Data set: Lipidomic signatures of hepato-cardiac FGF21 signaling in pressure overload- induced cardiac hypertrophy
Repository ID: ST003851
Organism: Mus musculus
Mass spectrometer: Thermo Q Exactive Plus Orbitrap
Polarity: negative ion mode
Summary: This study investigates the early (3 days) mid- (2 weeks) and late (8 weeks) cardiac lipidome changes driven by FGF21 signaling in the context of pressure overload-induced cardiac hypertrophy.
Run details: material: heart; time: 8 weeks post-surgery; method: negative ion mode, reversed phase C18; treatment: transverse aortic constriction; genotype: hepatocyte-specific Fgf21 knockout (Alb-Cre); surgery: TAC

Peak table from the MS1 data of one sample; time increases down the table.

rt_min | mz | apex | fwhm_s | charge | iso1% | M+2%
10.44 | 746.6149 | 1.3e5 | 18 | 1 | 29 | -
10.44 | 473.2829 | 1.1e5 | 22 | - | - | -
10.44 | 876.4868 | 1.0e5 | 13 | - | - | -
10.44 | 918.6101 | 8.2e4 | 13 | - | - | -
10.44 | 230.9879 | 5.9e4 | 7 | - | - | -
10.45 | 762.6010 | 2.3e5 | 21 | - | - | -
10.45 | 820.6196 | 1.6e5 | 15 | - | - | -
10.45 | 925.4908 | 1.4e5 | 10 | - | - | -
10.45 | 871.6168 | 7.6e4 | 14 | - | - | -
10.45 | 793.6006 | 7.3e4 | 13 | 1 | 52 | -
10.45 | 187.0966 | 7.0e4 | 17 | - | - | -
10.46 | 952.5595 | 1.2e5 | 14 | 1 | 73 | -
10.46 | 743.5972 | 1.2e5 | 14 | - | - | -
10.46 | 844.5487 | 5.7e4 | 11 | - | - | -
10.47 | 877.4883 | 7.8e4 | 18 | - | - | -
10.47 | 775.5139 | 7.8e4 | 10 | - | - | -
10.48 | 843.5934 | 2.4e5 | 61 | - | - | -
10.48 | 830.6487 | 1.7e5 | 14 | 1 | 34 | -
10.48 | 779.5706 | 1.5e5 | 12 | - | - | -
10.48 | 917.6071 | 1.5e5 | 13 | - | - | -
10.48 | 861.5942 | 1.3e5 | 23 | - | - | -
10.48 | 926.4925 | 8.5e4 | 13 | - | - | -
10.48 | 253.1194 | 6.3e4 | 15 | - | - | -
10.48 | 924.4924 | 6.2e4 | 12 | - | - | -
10.52 | 829.6451 | 3.3e5 | 15 | - | - | -
10.52 | 806.6384 | 2.0e5 | 14 | - | - | -
10.52 | 951.5602 | 9.0e4 | 14 | - | - | -
10.52 | 821.6229 | 8.6e4 | 13 | - | - | -
10.52 | 802.5775 | 6.2e4 | 12 | - | - | -
10.52 | 230.9881 | 5.9e4 | 4 | - | - | -
10.53 | 746.6151 | 9.2e4 | 12 | - | - | -
10.56 | 816.6136 | 3.0e5 | 18 | 1 | 47 | 16
10.56 | 788.5612 | 2.1e5 | 12 | 1 | 57 | -
10.56 | 702.5455 | 8.7e4 | 17 | 1 | 54 | -
10.56 | 401.0428 | 5.8e4 | 22 | - | - | -
10.58 | 183.8551 | 6.4e4 | 49 | - | - | -
10.63 | 368.9996 | 6.5e4 | 88 | - | - | -
10.67 | 247.8922 | 9.9e4 | 14 | - | - | -
10.67 | 823.5832 | 6.0e4 | 34 | - | - | -
10.67 | 245.8159 | 6.0e4 | 20 | - | - | -
10.68 | 217.8776 | 2.3e5 | 16 | - | - | -
10.68 | 171.8842 | 1.5e5 | 11 | - | - | -
10.68 | 219.8748 | 8.4e4 | 17 | - | - | -
10.68 | 341.8848 | 7.4e4 | 10 | - | - | -
10.68 | 219.0044 | 7.1e4 | 51 | - | - | -
10.69 | 333.8567 | 2.7e5 | 18 | - | - | -
10.69 | 197.8557 | 6.2e4 | 16 | - | - | -
10.69 | 301.8664 | 5.8e4 | 18 | - | - | -
10.70 | 376.8362 | 1.2e5 | 11 | - | - | -
10.70 | 206.8784 | 6.5e4 | 19 | - | - | -
10.70 | 190.8583 | 6.2e4 | 16 | - | - | -
10.72 | 330.8576 | 2.4e5 | 11 | - | - | -
10.72 | 349.8171 | 9.1e4 | 17 | - | - | -
10.72 | 358.8483 | 6.3e4 | 13 | - | - | -
10.72 | 348.8414 | 6.3e4 | 10 | - | - | -
10.76 | 365.0247 | 6.8e4 | 142 | - | - | -
10.76 | 746.6149 | 6.1e4 | 7 | - | - | -
10.79 | 212.9973 | 7.1e4 | 36 | - | - | -
10.80 | 326.1882 | 2.2e5 | 64 | - | - | -
10.80 | 359.8461 | 1.0e5 | 23 | - | - | -
10.80 | 675.0474 | 6.1e4 | 28 | - | - | -
10.80 | 159.0552 | 5.8e4 | 59 | - | - | -
10.81 | 209.0035 | 6.1e4 | 114 | - | - | -
10.83 | 746.6154 | 1.1e5 | 5 | - | - | -
10.86 | 874.4761 | 7.2e4 | 10 | - | - | -
10.87 | 875.4737 | 1.4e5 | 11 | 1 | 54 | -
10.87 | 844.5952 | 1.4e5 | 20 | - | - | -
10.87 | 826.4706 | 1.2e5 | 9 | 1 | 41 | -
10.87 | 405.0172 | 1.0e5 | 15 | - | - | -
10.87 | 308.9981 | 6.5e4 | 136 | - | - | -
10.87 | 689.0631 | 5.8e4 | 8 | - | - | -
10.87 | 163.9123 | 5.8e4 | 21 | - | - | -
10.88 | 756.5557 | 3.7e5 | 11 | 1 | 42 | -
10.88 | 725.6425 | 1.1e5 | 18 | - | - | -
10.88 | 349.0133 | 5.9e4 | 17 | - | - | -
10.88 | 559.0412 | 5.7e4 | 65 | - | - | -
10.89 | 161.8883 | 8.8e4 | 90 | - | - | -
10.89 | 894.6241 | 6.5e4 | 13 | 1 | 47 | -
10.92 | 900.5961 | 1.0e5 | 19 | 1 | 56 | -
10.92 | 279.1716 | 9.2e4 | 13 | - | - | -
10.92 | 413.0061 | 6.1e4 | 17 | - | - | -
10.93 | 849.5984 | 1.8e5 | 26 | - | - | -
10.93 | 982.5395 | 1.4e5 | 21 | 1 | 35 | -
10.93 | 1142.8477 | 6.6e4 | 22 | - | - | -
10.94 | 772.5878 | 1.4e5 | 15 | - | - | -
10.94 | 980.5395 | 1.3e5 | 21 | - | - | -
10.94 | 262.9951 | 7.7e4 | 102 | - | - | -
10.94 | 730.6195 | 6.3e4 | 34 | - | - | -
10.95 | 726.6458 | 6.0e4 | 20 | - | - | -
10.96 | 742.6325 | 9.2e4 | 21 | 1 | 40 | -
10.96 | 395.0153 | 6.3e4 | 56 | - | - | -
10.98 | 342.8556 | 1.1e5 | 33 | - | - | -
10.98 | 193.9258 | 1.1e5 | 238 | - | - | -
10.98 | 822.5803 | 1.0e5 | 22 | - | - | -
10.98 | 772.5712 | 5.9e4 | 10 | - | - | -
10.98 | 230.9878 | 5.9e4 | 5 | - | - | -
11.00 | 946.5859 | 1.5e5 | 20 | 1 | 65 | -
11.00 | 850.6016 | 8.7e4 | 26 | - | - | -
11.00 | 341.8578 | 7.8e4 | 32 | - | - | -
11.00 | 245.0041 | 6.5e4 | 53 | - | - | -
11.00 | 224.9956 | 6.4e4 | 88 | - | - | -
11.01 | 981.5382 | 1.9e5 | 22 | - | - | -
11.01 | 176.9970 | 7.6e4 | 17 | - | - | -
11.01 | 773.5902 | 7.0e4 | 18 | - | - | -
11.01 | 421.0120 | 6.1e4 | 105 | - | - | -
11.03 | 746.6135 | 8.9e4 | 5 | - | - | -
11.05 | 212.9973 | 7.1e4 | 17 | - | - | -
11.06 | 399.0105 | 6.1e4 | 10 | - | - | -
11.06 | 423.0083 | 5.9e4 | 106 | - | - | -
11.10 | 746.6153 | 6.9e4 | 30 | - | - | -
11.13 | 768.5558 | 7.3e4 | 12 | 1 | 58 | -
11.15 | 610.5420 | 2.7e5 | 10 | 1 | 42 | -
11.15 | 176.8582 | 6.5e4 | 9 | - | - | -
11.16 | 627.5323 | 8.1e4 | 9 | - | - | -
11.20 | 158.8849 | 3.0e5 | 215 | - | - | -
11.20 | 293.1797 | 7.1e4 | 46 | - | - | -
11.23 | 268.9857 | 5.9e4 | 58 | - | - | -
11.24 | 194.9877 | 6.7e4 | 93 | - | - | -
11.25 | 330.8576 | 2.4e5 | 14 | - | - | -
11.28 | 882.6244 | 2.3e5 | 14 | 1 | 51 | 21
11.33 | 212.9102 | 1.3e5 | 117 | - | - | -
11.35 | 178.8577 | 1.3e5 | 7 | - | - | -
11.35 | 212.9973 | 6.9e4 | 29 | - | - | -
11.36 | 349.8171 | 9.9e4 | 112 | - | - | -
11.37 | 230.9876 | 5.8e4 | 16 | - | - | -
11.38 | 908.6403 | 7.8e4 | 23 | 1 | 49 | -
11.41 | 720.5468 | 1.4e5 | 13 | - | - | -
11.41 | 802.5771 | 1.4e5 | 11 | 1 | 71 | -
11.42 | 376.8362 | 1.1e5 | 111 | - | - | -
11.43 | 183.9162 | 2.2e5 | 118 | - | - | -
11.47 | 178.8577 | 1.2e5 | 5 | - | - | -
11.49 | 176.8865 | 1.0e5 | 216 | - | - | -
11.51 | 218.8772 | 1.3e5 | 3 | - | - | -
11.54 | 289.0118 | 6.5e4 | 108 | - | - | -
11.54 | 375.8385 | 6.2e4 | 40 | - | - | -
11.54 | 242.8164 | 5.8e4 | 116 | - | - | -
11.56 | 159.8837 | 3.3e5 | 220 | - | - | -
11.56 | 226.9087 | 1.1e5 | 95 | - | - | -
11.57 | 222.8737 | 5.9e4 | 22 | - | - | -
11.58 | 220.8769 | 2.4e5 | 209 | - | - | -
11.58 | 819.6515 | 8.3e4 | 15 | - | - | -
11.63 | 818.6487 | 2.2e5 | 16 | - | - | -
11.63 | 326.1882 | 2.1e5 | 18 | - | - | -
11.63 | 160.8850 | 1.9e5 | 214 | - | - | -
11.63 | 800.6267 | 1.8e5 | 10 | 1 | 46 | -
11.65 | 805.6453 | 2.4e5 | 15 | 1 | 48 | -
11.65 | 806.5716 | 1.7e5 | 12 | 1 | 55 | -
11.66 | 752.5607 | 2.2e5 | 13 | 1 | 54 | -
11.66 | 636.5579 | 2.1e5 | 10 | 1 | 47 | -
11.67 | 298.8673 | 8.5e4 | 119 | - | - | -
11.72 | 192.8895 | 3.0e5 | 276 | - | - | -
11.72 | 884.6402 | 9.2e4 | 22 | 1 | 76 | -
11.73 | 218.8773 | 1.3e5 | 26 | - | - | -
11.73 | 893.4857 | 9.2e4 | 13 | 1 | 43 | -
11.74 | 210.8479 | 9.1e4 | 37 | - | - | -
11.76 | 178.8577 | 1.5e5 | 8 | - | - | -
11.79 | 239.8172 | 6.3e4 | 113 | - | - | -
11.80 | 221.8782 | 1.5e5 | 208 | - | - | -
11.80 | 304.8661 | 1.1e5 | 115 | - | - | -
11.80 | 176.8583 | 8.6e4 | 38 | - | - | -
11.82 | 303.8665 | 5.8e4 | 109 | - | - | -
11.83 | 335.8567 | 2.6e5 | 118 | - | - | -
11.83 | 247.8237 | 1.3e5 | 117 | - | - | -
11.83 | 698.5503 | 6.4e4 | 15 | - | - | -
11.84 | 198.8636 | 2.6e5 | 118 | - | - | -
11.84 | 227.9066 | 1.9e5 | 118 | - | - | -
11.84 | 240.9112 | 1.1e5 | 118 | - | - | -
11.84 | 176.8581 | 7.4e4 | 5 | - | - | -
11.84 | 219.8322 | 5.8e4 | 112 | - | - | -
11.86 | 178.8577 | 1.4e5 | 7 | - | - | -
11.86 | 210.8479 | 8.2e4 | 30 | - | - | -
11.86 | 293.1796 | 6.7e4 | 31 | - | - | -
11.90 | 206.9719 | 9.0e4 | 59 | - | - | -
11.90 | 1381.8580 | 6.6e4 | 9 | 1 | 90 | -
11.91 | 157.8841 | 1.9e5 | 218 | - | - | -
11.91 | 764.5609 | 1.2e5 | 13 | 1 | 53 | -
11.91 | 337.8560 | 7.9e4 | 67 | - | - | -
11.92 | 155.8858 | 2.9e5 | 220 | - | - | -
11.92 | 216.8791 | 2.4e5 | 209 | - | - | -
11.92 | 307.0024 | 6.6e4 | 212 | - | - | -
11.92 | 244.9168 | 5.8e4 | 61 | - | - | -
11.95 | 176.8583 | 7.3e4 | 8 | - | - | -
11.96 | 178.8577 | 1.5e5 | 10 | - | - | -
11.99 | 844.6641 | 1.9e5 | 13 | 1 | 36 | -
12.00 | 778.5770 | 9.8e4 | 25 | 1 | 73 | -
12.00 | 820.5876 | 9.3e4 | 17 | - | - | -
12.04 | 790.5767 | 5.8e4 | 13 | - | - | -
12.06 | 843.6607 | 3.4e5 | 15 | - | - | -
12.06 | 795.5750 | 2.0e5 | 12 | - | - | -
12.06 | 218.8773 | 1.6e5 | 18 | - | - | -
12.06 | 182.9183 | 8.9e4 | 99 | - | - | -
12.07 | 176.8583 | 8.0e4 | 11 | - | - | -
12.08 | 875.6871 | 1.8e5 | 15 | 1 | 58 | -
12.10 | 834.6355 | 6.0e4 | 11 | 1 | 56 | -
12.15 | 178.8577 | 1.5e5 | 5 | - | - | -
12.15 | 803.5808 | 8.1e4 | 10 | - | - | -
12.15 | 857.6766 | 7.2e4 | 13 | - | - | -
12.20 | 178.8576 | 1.1e5 | 3 | - | - | -
12.20 | 849.6712 | 6.8e4 | 13 | 1 | 53 | -
12.23 | 176.8583 | 6.7e4 | 5 | - | - | -
12.25 | 224.8797 | 1.5e5 | 216 | - | - | -
12.27 | 186.8870 | 2.9e5 | 213 | - | - | -
12.29 | 222.8777 | 3.7e5 | 210 | - | - | -
12.30 | 163.8865 | 2.3e5 | 244 | - | - | -
12.30 | 218.8773 | 1.4e5 | 5 | - | - | -
12.30 | 1186.7403 | 1.1e5 | 21 | - | - | -
12.30 | 195.8543 | 9.2e4 | 19 | - | - | -
12.30 | 176.8581 | 6.5e4 | 4 | - | - | -
12.31 | 184.8630 | 1.1e5 | 4 | - | - | -
12.31 | 210.8478 | 8.0e4 | 3 | - | - | -
12.33 | 302.8653 | 9.0e4 | 43 | - | - | -
12.33 | 180.9724 | 8.4e4 | 58 | - | - | -
12.33 | 820.6084 | 6.5e4 | 18 | 1 | 55 | -
12.36 | 210.8478 | 8.0e4 | 5 | - | - | -
12.39 | 200.8504 | 1.7e5 | 121 | - | - | -
12.39 | 178.8577 | 1.6e5 | 13 | - | - | -
12.39 | 218.8772 | 1.6e5 | 5 | - | - | -
12.41 | 1185.7366 | 1.4e5 | 24 | - | - | -
12.41 | 245.8159 | 8.9e4 | 53 | - | - | -
12.43 | 176.8583 | 7.5e4 | 14 | - | - | -
12.43 | 244.8290 | 6.5e4 | 117 | - | - | -
12.44 | 189.8880 | 2.9e5 | 243 | - | - | -
12.44 | 197.8514 | 9.7e4 | 80 | - | - | -
12.44 | 825.6049 | 8.7e4 | 12 | - | - | -
12.44 | 740.5610 | 8.1e4 | 10 | 1 | 47 | -
12.44 | 212.9973 | 6.5e4 | 15 | - | - | -
12.44 | 796.5876 | 5.7e4 | 17 | 1 | 65 | -
12.46 | 218.8773 | 1.3e5 | 22 | - | - | -
12.47 | 178.8577 | 1.6e5 | 7 | - | - | -
12.52 | 816.6135 | 5.7e4 | 25 | - | - | -
12.57 | 202.8564 | 1.3e5 | 118 | - | - | -
12.58 | 839.6196 | 8.8e4 | 17 | - | - | -
12.58 | 211.8491 | 5.9e4 | 19 | - | - | -
12.59 | 847.6273 | 1.6e5 | 29 | - | - | -
12.59 | 178.8576 | 1.5e5 | 5 | - | - | -
12.59 | 902.5023 | 1.2e5 | 12 | 1 | 63 | -
12.59 | 176.8581 | 7.5e4 | 7 | - | - | -
12.59 | 210.8477 | 7.2e4 | 6 | - | - | -
12.59 | 763.6044 | 6.0e4 | 17 | - | - | -
12.60 | 258.9008 | 3.4e5 | 116 | - | - | -
12.60 | 780.5828 | 8.9e4 | 12 | - | - | -
12.60 | 746.6147 | 8.2e4 | 12 | - | - | -
12.60 | 242.8285 | 5.9e4 | 114 | - | - | -
12.62 | 843.5934 | 1.5e5 | 15 | 1 | 57 | -
12.62 | 306.8681 | 6.3e4 | 40 | - | - | -
12.62 | 610.5615 | 6.2e4 | 13 | - | - | -
12.63 | 338.8581 | 2.5e5 | 115 | - | - | -
12.63 | 172.8886 | 9.6e4 | 214 | - | - | -
12.63 | 301.8664 | 9.4e4 | 121 | - | - | -
12.63 | 241.8252 | 7.9e4 | 112 | - | - | -
12.63 | 840.6228 | 6.2e4 | 13 | - | - | -
12.63 | 385.0312 | 5.8e4 | 34 | - | - | -
12.64 | 951.5063 | 1.8e5 | 13 | 1 | 62 | 28
12.64 | 950.5072 | 9.2e4 | 14 | - | - | -
12.64 | 177.8879 | 5.9e4 | 210 | - | - | -
12.66 | 870.5643 | 8.8e4 | 13 | - | - | -
12.67 | 861.5937 | 7.7e4 | 14 | - | - | -
12.68 | 330.8576 | 3.3e5 | 110 | - | - | -
12.68 | 846.6238 | 3.0e5 | 31 | - | - | -
12.68 | 197.8557 | 8.6e4 | 53 | - | - | -
12.68 | 259.9010 | 8.2e4 | 113 | - | - | -
12.68 | 176.8582 | 7.7e4 | 5 | - | - | -
12.68 | 235.9305 | 6.7e4 | 206 | - | - | -
12.68 | 243.8153 | 6.5e4 | 113 | - | - | -
12.68 | 230.9880 | 5.8e4 | 5 | - | - | -
12.70 | 332.8560 | 2.2e5 | 121 | - | - | -
12.71 | 210.8479 | 8.9e4 | 17 | - | - | -
12.73 | 161.8928 | 3.7e5 | 27 | - | - | -
12.73 | 212.9973 | 6.8e4 | 24 | - | - | -
12.76 | 249.8258 | 6.2e4 | 55 | - | - | -
12.79 | 176.8583 | 8.1e4 | 10 | - | - | -
12.81 | 219.8748 | 2.1e5 | 33 | - | - | -
12.81 | 624.5579 | 7.4e4 | 10 | - | - | -
12.82 | 218.8772 | 1.4e5 | 4 | - | - | -
12.84 | 178.9767 | 6.5e4 | 22 | - | - | -
12.85 | 216.8532 | 2.1e5 | 117 | - | - | -
12.85 | 209.8220 | 5.8e4 | 62 | - | - | -
12.86 | 218.8773 | 1.3e5 | 25 | - | - | -
12.88 | 243.9056 | 2.5e5 | 113 | - | - | -
12.88 | 792.6134 | 1.5e5 | 29 | - | - | -
12.88 | 274.8960 | 8.6e4 | 26 | - | - | -
12.88 | 217.8533 | 6.2e4 | 112 | - | - | -
12.89 | 178.8577 | 1.5e5 | 5 | - | - | -
12.89 | 339.7882 | 7.0e4 | 22 | - | - | -
12.93 | 366.8073 | 7.2e4 | 22 | - | - | -
12.93 | 176.8583 | 6.7e4 | 8 | - | - | -
12.94 | 177.9075 | 8.7e4 | 18 | - | - | -
12.94 | 166.8900 | 5.7e4 | 167 | - | - | -
12.95 | 205.8770 | 1.4e5 | 94 | - | - | -
12.95 | 239.8682 | 6.2e4 | 45 | - | - | -
12.96 | 236.8415 | 1.1e5 | 37 | - | - | -
13.00 | 341.8847 | 1.5e5 | 107 | - | - | -
13.00 | 173.8813 | 1.2e5 | 17 | - | - | -
13.00 | 746.6149 | 8.9e4 | 8 | - | - | -
13.00 | 152.9102 | 8.1e4 | 17 | - | - | -
13.00 | 365.0045 | 6.0e4 | 12 | - | - | -
13.02 | 249.8918 | 1.4e5 | 12 | - | - | -
13.02 | 246.9013 | 1.0e5 | 16 | - | - | -
13.02 | 192.8554 | 9.7e4 | 114 | - | - | -
13.02 | 209.8798 | 8.7e4 | 116 | - | - | -
13.02 | 230.9881 | 6.2e4 | 21 | - | - | -
13.03 | 247.8988 | 8.3e4 | 12 | - | - | -
13.04 | 201.8791 | 1.3e5 | 62 | - | - | -
13.06 | 178.8577 | 1.9e5 | 8 | - | - | -
13.06 | 246.8948 | 1.6e5 | 13 | - | - | -
13.06 | 197.9056 | 8.7e4 | 14 | - | - | -
13.06 | 203.8774 | 8.6e4 | 29 | - | - | -
13.07 | 190.8583 | 1.3e5 | 63 | - | - | -
13.07 | 793.6168 | 8.2e4 | 32 | - | - | -
13.07 | 583.0398 | 7.0e4 | 16 | - | - | -
13.07 | 332.9984 | 6.1e4 | 22 | - | - | -
13.08 | 814.6428 | 2.1e5 | 4 | 1 | 53 | -
13.08 | 818.6292 | 1.8e5 | 9 | 1 | 55 | -
13.08 | 381.2325 | 6.1e4 | 9 | - | - | -
13.09 | 207.8777 | 2.1e5 | 35 | - | - | -
13.09 | 833.6123 | 1.1e5 | 12 | - | - | -
13.09 | 176.8583 | 9.1e4 | 6 | - | - | -
13.09 | 850.5615 | 8.1e4 | 21 | 1 | 56 | -
13.09 | 830.5926 | 7.1e4 | 23 | - | - | -
13.09 | 341.1961 | 6.6e4 | 12 | - | - | -
13.11 | 872.6844 | 1.5e5 | 4 | - | - | -
13.11 | 820.5876 | 1.5e5 | 4 | 1 | 54 | -
13.11 | 569.0240 | 6.3e4 | 24 | - | - | -
13.12 | 758.5714 | 3.3e5 | 7 | 1 | 48 | -
13.12 | 650.5738 | 3.0e5 | 4 | - | - | -
13.12 | 819.6613 | 2.0e5 | 5 | 1 | 48 | -
13.12 | 204.8781 | 1.3e5 | 118 | - | - | -
13.12 | 161.9124 | 1.3e5 | 118 | - | - | -
13.12 | 878.5927 | 1.2e5 | 40 | 1 | 68 | -
13.12 | 872.6403 | 1.1e5 | 9 | 1 | 58 | -
13.12 | 868.6447 | 9.8e4 | 5 | - | - | -
13.12 | 206.8784 | 9.1e4 | 40 | - | - | -
13.12 | 877.4883 | 8.0e4 | 8 | - | - | -
13.12 | 643.0410 | 7.5e4 | 124 | - | - | -
13.12 | 537.0181 | 7.3e4 | 28 | - | - | -
13.12 | 211.8464 | 6.2e4 | 5 | - | - | -
13.12 | 208.8483 | 6.1e4 | 5 | - | - | -
13.12 | 308.9981 | 6.1e4 | 4 | - | - | -
13.12 | 567.0281 | 5.7e4 | 13 | - | - | -
13.14 | 178.8577 | 2.3e5 | 5 | - | - | -
13.14 | 846.6681 | 1.7e5 | 3 | - | - | -
13.14 | 210.8479 | 1.2e5 | 15 | - | - | -
13.14 | 790.5407 | 9.0e4 | 11 | - | - | -
13.14 | 712.5661 | 8.1e4 | 13 | - | - | -
13.14 | 605.0437 | 5.9e4 | 20 | - | - | -
13.15 | 960.6703 | 8.5e4 | 4 | - | - | -
13.15 | 413.0258 | 7.9e4 | 7 | - | - | -
13.15 | 625.0500 | 7.4e4 | 42 | - | - | -
13.15 | 277.0107 | 6.1e4 | 9 | - | - | -
13.15 | 597.0188 | 6.0e4 | 24 | - | - | -
13.15 | 527.0348 | 5.8e4 | 41 | - | - | -
13.16 | 971.6534 | 3.5e5 | 5 | 1 | 50 | -
13.16 | 847.6477 | 3.1e5 | 5 | - | - | -
13.16 | 1006.6060 | 1.7e5 | 6 | 1 | 83 | -
13.16 | 925.6633 | 1.7e5 | 5 | 1 | 62 | -
13.16 | 579.0280 | 9.3e4 | 64 | - | - | -
13.16 | 704.5611 | 8.5e4 | 4 | - | - | -
13.16 | 212.9973 | 7.5e4 | 13 | - | - | -
13.16 | 675.0472 | 6.9e4 | 27 | - | - | -
13.16 | 597.0558 | 6.5e4 | 16 | - | - | -
13.19 | 797.6564 | 3.4e5 | 5 | 1 | 52 | -
13.19 | 473.2828 | 2.1e5 | 12 | - | - | -
13.19 | 709.6473 | 2.1e5 | 8 | 1 | 66 | -
13.19 | 797.6464 | 2.0e5 | 6 | - | - | -
13.19 | 1005.6069 | 1.5e5 | 4 | - | - | -
13.19 | 192.9885 | 1.4e5 | 29 | - | - | -
13.19 | 174.9550 | 1.3e5 | 113 | - | - | -
13.19 | 495.0287 | 7.9e4 | 24 | - | - | -
13.19 | 563.0164 | 7.7e4 | 9 | - | - | -
13.19 | 545.0255 | 6.8e4 | 18 | - | - | -
13.19 | 647.0529 | 5.8e4 | 33 | - | - | -
13.20 | 1141.8441 | 3.5e5 | 9 | 1 | 73 | 38
13.20 | 626.5481 | 2.6e5 | 6 | 1 | 32 | -
13.20 | 723.5359 | 1.6e5 | 6 | - | - | -
13.20 | 934.6554 | 1.6e5 | 6 | - | - | -
13.20 | 815.5629 | 1.5e5 | 8 | 1 | 64 | -
13.20 | 735.5819 | 1.4e5 | 6 | - | - | -
13.20 | 718.5747 | 1.2e5 | 10 | - | - | -
13.20 | 701.5846 | 1.2e5 | 8 | - | - | -
13.20 | 695.5046 | 1.1e5 | 9 | - | - | -
13.20 | 257.0051 | 7.2e4 | 23 | - | - | -
13.20 | 160.8875 | 6.9e4 | 7 | - | - | -
13.20 | 451.0024 | 6.0e4 | 6 | - | - | -
13.20 | 329.0038 | 5.9e4 | 14 | - | - | -
13.20 | 190.0864 | 5.8e4 | 12 | - | - | -
13.20 | 175.0866 | 5.8e4 | 13 | - | - | -
13.20 | 1024.8883 | 5.8e4 | 9 | - | - | -
13.22 | 980.5902 | 2.9e5 | 5 | 1 | 81 | 25
13.22 | 899.6474 | 2.1e5 | 6 | 1 | 64 | -
13.22 | 979.5909 | 2.1e5 | 5 | - | - | -
13.22 | 598.5171 | 1.9e5 | 9 | - | - | -
13.22 | 279.1716 | 1.7e5 | 13 | - | - | -
13.22 | 246.9997 | 1.3e5 | 69 | - | - | -
13.22 | 481.3329 | 1.3e5 | 9 | - | - | -
13.22 | 760.5853 | 1.2e5 | 9 | - | - | -
13.22 | 162.8872 | 1.2e5 | 58 | - | - | -
13.22 | 863.6867 | 1.1e5 | 4 | - | - | -
13.22 | 561.0371 | 1.0e5 | 37 | - | - | -
13.22 | 399.0100 | 8.4e4 | 17 | - | - | -
13.22 | 284.9971 | 7.7e4 | 37 | - | - | -
